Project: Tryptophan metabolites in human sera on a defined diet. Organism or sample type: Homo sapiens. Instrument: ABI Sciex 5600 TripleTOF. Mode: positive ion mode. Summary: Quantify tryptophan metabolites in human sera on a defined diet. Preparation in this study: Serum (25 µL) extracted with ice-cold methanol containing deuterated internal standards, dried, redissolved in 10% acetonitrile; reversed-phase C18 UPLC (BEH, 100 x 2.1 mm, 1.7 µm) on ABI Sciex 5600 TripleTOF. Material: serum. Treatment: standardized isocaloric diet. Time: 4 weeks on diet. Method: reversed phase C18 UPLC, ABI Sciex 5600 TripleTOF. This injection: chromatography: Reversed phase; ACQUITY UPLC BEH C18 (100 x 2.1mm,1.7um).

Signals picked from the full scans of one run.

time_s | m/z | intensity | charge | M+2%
989 | 147.130 | 9.1e1 | - | -
989 | 416.330 | 6.8e1 | - | -
991 | 165.143 | 1.6e2 | - | -
991 | 426.369 | 8.5e1 | - | -
991 | 199.112 | 8.1e1 | - | -
991 | 235.192 | 7.2e1 | - | -
991 | 84.965 | 7.0e1 | - | -
991 | 94.072 | 7.0e1 | - | -
991 | 425.835 | 4.3e1 | - | -
994 | 435.321 | 3.5e2 | - | -
994 | 326.342 | 1.5e2 | - | -
994 | 366.276 | 1.5e2 | - | -
994 | 342.398 | 1.4e2 | - | -
994 | 439.336 | 1.0e2 | - | -
994 | 376.337 | 7.6e1 | - | -
994 | 308.330 | 6.1e1 | - | -
994 | 412.352 | 4.6e1 | - | -
996 | 226.203 | 3.7e2 | - | -
996 | 355.322 | 3.1e2 | - | -
996 | 250.204 | 2.9e2 | - | -
996 | 488.420 | 2.8e2 | - | -
996 | 303.338 | 2.0e2 | - | -
996 | 266.201 | 1.9e2 | - | -
996 | 109.110 | 1.5e2 | - | -
996 | 311.290 | 1.5e2 | - | -
996 | 198.205 | 9.1e1 | - | -
996 | 151.161 | 8.2e1 | - | -
996 | 485.435 | 8.1e1 | - | -
996 | 143.972 | 7.9e1 | - | -
996 | 304.339 | 7.2e1 | - | -
996 | 100.964 | 5.9e1 | - | -
996 | 178.177 | 5.3e1 | - | -
996 | 311.181 | 5.3e1 | - | -
996 | 111.125 | 5.0e1 | - | -
996 | 319.228 | 5.0e1 | - | -
998 | 261.249 | 6.4e2 | - | -
998 | 243.236 | 2.6e2 | - | -
998 | 469.444 | 2.1e2 | - | -
998 | 209.175 | 2.1e2 | - | -
998 | 223.191 | 1.8e2 | - | -
